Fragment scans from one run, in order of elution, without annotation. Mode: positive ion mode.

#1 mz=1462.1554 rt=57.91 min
Strong (50-100%) at m/z 718.7612 719.7625 744.7694 745.7766.
Medium (15-50%) at m/z 720.7601 746.7522.
Weak (0-15%) at m/z 504.4774 505.5463 732.8055 733.7615 734.8154 758.7855 759.7850 760.8491 804.7550 830.8899 901.8041 902.8137 903.8600 927.8368 928.8505 929.8639 1404.2645 1405.3657.

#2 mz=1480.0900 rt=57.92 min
Strong (50-100%) at m/z 718.6478 719.6997 760.6985 761.7067.
Medium (15-50%) at m/z 720.6749 734.6642 735.7772 744.6532 745.6929 746.6572 762.6835.
Weak (0-15%) at m/z 478.4491 732.7578 733.7019 736.7025 748.8354 749.8369 750.6935 758.7652 759.7635 774.6978 775.8116 776.8370 847.7936 859.6868 902.6936 903.8472 918.8728 919.6340 929.1605 929.8893 943.7386 944.7053 945.8639 1420.2144 1421.3221.

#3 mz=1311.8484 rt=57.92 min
Strong (50-100%) at m/z 928.7986 1090.9657 1109.0825 1294.1022.
Medium (15-50%) at m/z 334.0800 604.8569 622.8167 787.7921 825.6224 947.0913 971.8096 1148.7875 1207.5208.
Weak (0-15%) at m/z 288.1889 591.5344 606.7072 690.4531 716.6720 744.8090 788.8484 801.8304 1149.9380 1295.0251.

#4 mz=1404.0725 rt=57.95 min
Strong (50-100%) at m/z 339.2890.
Medium (15-50%) at m/z 364.2605.
Weak (0-15%) at m/z 95.0850 109.1005 121.1013 135.1164 149.1325 168.7892 212.7548 217.0167 247.2443 265.2528 266.2838 269.0986 271.1041 278.8005 279.2671 287.3524 308.0663 313.2732 362.3922 390.2659 422.4609 429.1416 561.5248 563.9966 776.5449 827.4420 873.5302 1112.2794 1281.3207.

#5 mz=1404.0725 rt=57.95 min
Strong (50-100%) at m/z 702.6170.
Medium (15-50%) at m/z 364.2841 924.8505.
Weak (0-15%) at m/z 313.3480 339.2863 390.4116 462.3438 561.5770 684.6415 701.2205 951.0138.

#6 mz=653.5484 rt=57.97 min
Strong (50-100%) at m/z 341.3677.
Medium (15-50%) at m/z 369.3588.
Weak (0-15%) at m/z 140.9814 143.0822 145.0535 147.0589 155.0505 157.0955 159.0826 161.0868 169.0852 171.0797 173.1149 183.1002 185.0875 187.1378 197.1120 199.0823 201.1217 203.1595 211.1274 213.1544 225.2038 227.2025 239.1383 241.2711 243.1846 249.2364 253.3026 255.2263 267.2397 295.2679 313.2704 325.3665 333.3866 351.3369.

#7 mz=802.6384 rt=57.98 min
Strong (50-100%) at m/z 418.3668.
Medium (15-50%) at m/z 184.0137 385.3351 744.7292 784.6616.
Weak (0-15%) at m/z 184.9530 416.4738 508.5466 660.9868 661.7217 743.6631 758.6933 759.6696.

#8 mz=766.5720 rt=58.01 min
Strong (50-100%) at m/z 184.0732.
Medium (15-50%) at m/z 146.9819 707.4993.
Weak (0-15%) at m/z 95.0854 121.1012 124.9998 135.1169 264.2687 279.2682 526.3290 561.5244 583.5062 708.5022 766.5729.

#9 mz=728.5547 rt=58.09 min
Strong (50-100%) at m/z 390.3685.
Medium (15-50%) at m/z 339.3845.
Weak (0-15%) at m/z 292.3591 587.6866 710.6965.

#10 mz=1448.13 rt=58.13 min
Strong (50-100%) at m/z 744.7842 745.7512 746.7155.
Medium (15-50%) at m/z 603.6835 604.6669 605.7540 703.7786 927.7633.
Weak (0-15%) at m/z 364.3087 365.3735 366.4126 390.3370 629.7073 678.6760 702.8359 704.8026 718.9715 719.9524 720.8437 758.8152 770.9426 771.7626 865.6923 870.6241 886.0505 911.8029 912.8477 928.8008 951.8538 967.9257 969.0426 994.1841 1167.8688 1214.2762 1388.8772 1430.4019.

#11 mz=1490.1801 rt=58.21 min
Strong (50-100%) at m/z 744.7825 745.7568.
Medium (15-50%) at m/z 746.7401.
Weak (0-15%) at m/z 758.7748 759.7878 760.7755 830.8354 927.8677 928.8448 929.7821 1430.4305 1431.4028.

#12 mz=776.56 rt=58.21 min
Strong (50-100%) at m/z 184.0730.
Medium (15-50%) at m/z 185.0766 385.2733.
Weak (0-15%) at m/z 124.9996 164.0079 186.0775 294.3141 392.2923 634.5190 732.5013 733.5063.

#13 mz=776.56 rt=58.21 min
Strong (50-100%) at m/z 392.3340.
Medium (15-50%) at m/z 183.9922 385.3011 758.6562.
Weak (0-15%) at m/z 184.9885 185.9950 294.3063 634.6399 635.7462 732.6136 733.6351.

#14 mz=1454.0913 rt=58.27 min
Strong (50-100%) at m/z 184.0731.
Medium (15-50%) at m/z 125.0000 339.2897.
Weak (0-15%) at m/z 91.0545 95.0851 98.9839 135.1157 185.0770 203.1774 204.0935 259.7353 269.2269 294.3149 361.2733 487.7773 692.0031 1070.2766 1184.1969 1201.7928 1251.9076 1302.3800 1312.8173 1436.5096.

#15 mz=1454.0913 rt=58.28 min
Strong (50-100%) at m/z 752.7081.
Medium (15-50%) at m/z 392.3889 702.6747 952.9230.
Weak (0-15%) at m/z 361.3253 364.2931 390.3907 484.4832 561.6528 611.7781 684.7477 712.7773 718.8238 719.7524 720.7697 734.7390 735.7573 751.3891 753.3448 974.9712 1001.0469.

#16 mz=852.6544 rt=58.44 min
Strong (50-100%) at m/z 721.8467 794.8265.
Medium (15-50%) at m/z 184.1203 720.8545 793.8772.
Weak (0-15%) at m/z 186.1062 207.0876 262.1099 266.1153 275.1401 391.4233 424.4885 451.7473 462.4242 491.7623 545.4040 551.7616 560.8439 561.6749 570.4387 577.8337 579.6369 586.6251 587.8539 598.6526 605.6848 618.7598 629.8492 654.3340 669.6682 711.8726 731.6103 792.9633 818.6742 834.1065 836.0073.

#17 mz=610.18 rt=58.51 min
Strong (50-100%) at m/z 355.0698.
Medium (15-50%) at m/z 221.0842.
Weak (0-15%) at m/z 147.0654 149.0448 167.0554 225.0429 239.0950 266.9990 281.0511 283.2632 285.0096 299.0615 326.9653 344.9769 371.1009 373.0808 400.9842 415.0369 418.9951 489.0558.

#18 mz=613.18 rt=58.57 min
Strong (50-100%) at m/z 356.0702 357.0674 358.0676.
Medium (15-50%) at m/z 149.0446 221.0841 222.0848 355.0697 418.0341.
Weak (0-15%) at m/z 135.1167 179.1438 223.0806 239.0951 240.0954 241.0915 277.2155 281.0511 282.0520 283.0485 284.0486 285.0089 286.0085 287.0061 288.0068 299.0612 300.0615 301.0595 302.0590 307.2997 308.3014 401.9823 402.9820 403.9818 416.0383 417.0352 421.9909 492.0537.

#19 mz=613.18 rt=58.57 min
Strong (50-100%) at m/z 356.1495 357.1478 358.1470.
Medium (15-50%) at m/z 355.1454.
Weak (0-15%) at m/z 151.1102 163.1990 201.2552 221.1667 222.1005 223.1545 224.1313 241.2628 259.3232 267.1642 268.2314 269.1659 270.2671 277.2645 281.1426 282.1461 283.0966 284.1527 285.2883 295.3152 305.3764 307.3323 308.3591 372.2042 373.2757 374.2631 520.7129 538.6238 539.6740 580.2520 594.8123 596.0156.

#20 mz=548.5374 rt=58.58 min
Strong (50-100%) at m/z 264.3298 530.6312.
Weak (0-15%) at m/z 282.3325 284.3388 518.6612 531.2711.

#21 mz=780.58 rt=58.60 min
Strong (50-100%) at m/z 392.3532 393.3390 394.3259.
Medium (15-50%) at m/z 183.9808 387.3284 388.3142 389.3478 639.6060 721.5472 762.6999.
Weak (0-15%) at m/z 296.3185 312.3453 356.3278 362.3747 363.4357 366.4062 390.4246 391.4019 418.3510 419.3611 420.3392 511.4174 512.3480 526.4562 597.6673 611.6641 750.6071 751.2874 759.2212 760.7581 761.6656 770.6559.

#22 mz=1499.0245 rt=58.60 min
Strong (50-100%) at m/z 744.8571 756.9319.
Medium (15-50%) at m/z 706.6063 718.5551 742.5309 758.8323 770.8867 782.8114 794.7290 796.7069 1464.0540 1482.2871.
Weak (0-15%) at m/z 580.8431 673.6770 717.5895 719.1877 720.7720 722.7569 730.1128 740.9543 748.9291 758.2231 766.6738 771.8033 777.4679 780.8690 781.7141 808.9290 848.3593 939.8668 951.7697 963.8527 966.0007 980.6429 1138.7219 1441.1313.

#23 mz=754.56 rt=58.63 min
Strong (50-100%) at m/z 392.3643 393.3781 394.3655.
Medium (15-50%) at m/z 361.3454 362.3601 363.3417 613.7000 736.7223.
Weak (0-15%) at m/z 294.3594 365.4276 390.3788 416.3972 735.7155.

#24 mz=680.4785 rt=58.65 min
Strong (50-100%) at m/z 663.6662.
Medium (15-50%) at m/z 644.8443 662.7811.
Weak (0-15%) at m/z 187.2140 309.7471 367.3768 371.2144 381.7773 409.3865 526.3552 535.7063 539.6976 556.7808 557.7188 562.7232 617.7462 621.7098 622.7238 624.7256 664.3605.

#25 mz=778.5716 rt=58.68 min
Strong (50-100%) at m/z 392.4037.
Medium (15-50%) at m/z 387.4181.
Weak (0-15%) at m/z 361.3853 386.7699 393.2991 418.4356 510.4528 637.7245 760.7446.

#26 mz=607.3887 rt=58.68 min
Strong (50-100%) at m/z 495.2656.
Medium (15-50%) at m/z 439.2033 551.3284.
Weak (0-15%) at m/z 383.1407 607.3906.

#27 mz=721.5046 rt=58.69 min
Strong (50-100%) at m/z 184.0436.
Medium (15-50%) at m/z 185.0449.
Weak (0-15%) at m/z 186.1190 579.7679 580.7317 581.7327 598.7344 663.6789.

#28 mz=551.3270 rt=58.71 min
Strong (50-100%) at m/z 439.2036 495.2660.
Weak (0-15%) at m/z 327.0775 383.1411 551.3292.

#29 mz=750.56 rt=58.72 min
Strong (50-100%) at m/z 164.0083 184.0731 707.4989.
Medium (15-50%) at m/z 120.9660 185.0769 186.0776 307.2994 361.2736 439.2214 587.5406 609.5208.
Weak (0-15%) at m/z 91.0545 95.0850 97.0643 107.0857 109.1008 119.0850 121.1014 131.0847 135.1167 145.9976 187.0808 203.1798 289.2896 292.2980 359.2565 364.2623 387.2887 390.2774 414.2745 445.2666 457.2387 550.7559 607.3793 627.5297 699.6447.

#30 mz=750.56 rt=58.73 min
Strong (50-100%) at m/z 707.6869.
Medium (15-50%) at m/z 184.0737 390.3640.
Weak (0-15%) at m/z 164.0915 185.0694 186.0547 187.1173 361.3687 364.3143 387.4049 392.4225 414.4444 439.3380 457.3196 482.5065 587.7305 607.3212 608.8217 609.7146 625.7510 626.8062 627.7012 663.6476 732.1681 732.8659.

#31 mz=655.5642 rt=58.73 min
Strong (50-100%) at m/z 341.3489 371.3605.
Medium (15-50%) at m/z 145.0459 171.0536 185.0718 187.0901 201.1072 203.1182 215.1468 229.1839 267.2477 297.2993 315.2988 581.6520.
Weak (0-15%) at m/z 142.9974 147.0557 157.0291 159.0583 161.0616 163.0889 173.1006 175.0986 183.0385 189.1029 199.1091 213.1412 227.2073 241.2569 255.2318 259.2481 269.2019 325.3789 353.4294 387.4650 563.6927 599.6339.

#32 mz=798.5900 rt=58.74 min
Strong (50-100%) at m/z 184.0732.
Medium (15-50%) at m/z 185.0768 186.0776.
Weak (0-15%) at m/z 98.9839 104.1068 124.9998 127.0042 187.0810 657.5754.

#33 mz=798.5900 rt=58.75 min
Strong (50-100%) at m/z 184.0375 656.8027 657.7703.
Medium (15-50%) at m/z 185.0491.
Weak (0-15%) at m/z 186.0467 187.0384 509.6671 510.5765 511.5450 520.5355 527.4766 528.4899 529.5088 530.5639 655.7861 699.8016 738.8217 739.7837 755.7148 776.9243 779.8270.

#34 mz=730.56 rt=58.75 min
Strong (50-100%) at m/z 337.2738 338.2771 339.2800.
Medium (15-50%) at m/z 184.0731 393.2962.
Weak (0-15%) at m/z 97.9851 109.1008 133.8458 248.0758 279.2074 294.3141 295.3182 299.7313 340.2953 342.1756 392.2907 394.2976 424.4873 442.0888 488.4675 582.5366 586.7070 589.5578 600.1637 631.4714 712.5616.

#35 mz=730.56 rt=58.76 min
Strong (50-100%) at m/z 392.3919 393.3844 394.3600.
Medium (15-50%) at m/z 338.3241 712.7056.
Weak (0-15%) at m/z 184.0507 294.3347 337.3350 339.3378 390.4483 391.4457 589.6698 711.8121.

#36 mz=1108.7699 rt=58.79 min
Strong (50-100%) at m/z 604.6943 1090.8831.
Medium (15-50%) at m/z 928.7790.
Weak (0-15%) at m/z 264.2065 498.4813 586.7304 622.6768 766.7487 784.5874 945.4911 946.7390.

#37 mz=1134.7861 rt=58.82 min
Strong (50-100%) at m/z 630.7111 1116.9032.
Medium (15-50%) at m/z 954.8604.
Weak (0-15%) at m/z 600.9023 612.7394 631.6377 648.6738 792.8036 810.7982 972.0980 972.8862 1117.5323.

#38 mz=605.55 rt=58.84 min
Strong (50-100%) at m/z 265.2806.
Medium (15-50%) at m/z 247.2823 264.2965 267.2679 321.3578 531.6539 586.7257 587.7500.
Weak (0-15%) at m/z 135.0386 137.1006 139.1165 149.0581 151.0992 153.0861 163.1990 165.1437 167.1868 177.1731 179.1924 191.1614 195.2341 205.2194 209.1597 237.2485 249.2914 266.0963 282.3375 285.3362 293.2535 303.3450 323.3745 325.3511 549.7145 574.7314 575.7990.

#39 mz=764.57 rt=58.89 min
Strong (50-100%) at m/z 184.0731.
Medium (15-50%) at m/z 185.0769 186.0775 262.2529.
Weak (0-15%) at m/z 96.0343 110.0456 125.0001 146.9816 187.0809 250.2522 260.7231 264.2684 280.2646 313.0611 338.1636 393.1941 483.1927 487.3689 559.5083 602.5963 605.5504 643.6703 705.4831.

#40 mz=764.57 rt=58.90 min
Strong (50-100%) at m/z 184.0531 378.3621 404.3781 623.7426 705.6937.
Medium (15-50%) at m/z 185.0613 186.0361 262.2889 584.6802 600.8159 605.7457 622.3663 743.3350.
Weak (0-15%) at m/z 187.0525 264.3286 361.3067 387.4271 442.4503 464.5266 504.6017 579.6882 581.6815 586.8250 601.8172 602.7710 606.7647 609.7626 640.7056 663.6484 665.6318 734.5500 735.3220 742.6334 746.0763 746.7778 755.5697.

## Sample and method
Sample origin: Papio anubis
MS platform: LTQ Orbitrap Velos (Thermo Scientific)
Preparation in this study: Lipid extraction from fetal left ventricle tissue; nanoACQUITY UPLC HSS T3 reverse-phase column, positive ESI, LTQ Orbitrap Velos, m/z 200-2000.
Study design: Study of how moderate maternal nutrient restriction causing intrauterine growth restriction affects fetal baboon cardiac tissue. Lipidomics of fetal heart tissue was done, with fetuses from control-fed or 70% diet-restricted mothers.
Run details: material: fetal cardiac tissue
Title: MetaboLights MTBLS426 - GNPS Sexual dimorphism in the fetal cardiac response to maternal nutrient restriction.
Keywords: Papio anubis
